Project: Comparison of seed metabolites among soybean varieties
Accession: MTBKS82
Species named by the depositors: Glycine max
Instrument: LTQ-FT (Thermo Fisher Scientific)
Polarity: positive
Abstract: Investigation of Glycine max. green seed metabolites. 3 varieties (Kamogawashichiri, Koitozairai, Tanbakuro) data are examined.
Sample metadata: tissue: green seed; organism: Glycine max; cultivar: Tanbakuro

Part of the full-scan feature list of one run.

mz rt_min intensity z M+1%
236.184 24.31 2.5e3 - -
810.964 24.31 1.7e3 2 63
1335.626 24.35 2.8e3 - -
551.353 24.35 1.7e3 - -
810.349 24.35 1.4e3 - -
1187.550 24.39 3.0e3 - -
609.229 24.43 1.8e3 - -
188.017 24.43 1.2e3 - -
559.353 24.43 7.2e2 - -
807.370 24.47 4.7e3 - -
1008.711 24.47 3.6e3 2 107
807.769 24.47 2.0e3 - -
611.288 24.47 1.3e3 - -
382.030 24.47 1.1e3 - -
554.150 24.52 4.1e3 - -
959.522 24.52 2.7e3 - -
1009.461 24.52 2.5e3 - -
391.287 24.52 1.4e3 - -
198.185 24.52 1.3e3 - -
1119.854 24.52 7.8e2 - -
807.571 24.56 3.3e3 - -
1305.619 24.56 1.6e3 - -
1118.598 24.56 1.0e3 - -
117.589 24.56 8.5e2 - -
807.727 24.56 7.6e2 - -
1008.961 24.61 4.2e3 - -
807.170 24.61 2.8e3 - -
1102.620 24.61 1.0e3 - -
1102.575 24.61 9.1e2 - -
1207.572 24.65 3.1e3 - -
236.184 24.65 2.0e3 - -
625.292 24.65 1.2e3 - -
405.203 24.65 8.0e2 - -
378.016 24.70 2.6e3 - -
609.269 24.70 1.9e3 - -
785.356 24.70 1.7e3 - -
981.190 24.70 1.2e3 - -
376.019 24.74 2.2e3 1 32
380.038 24.74 1.8e3 - -
1132.743 24.74 1.3e3 - -
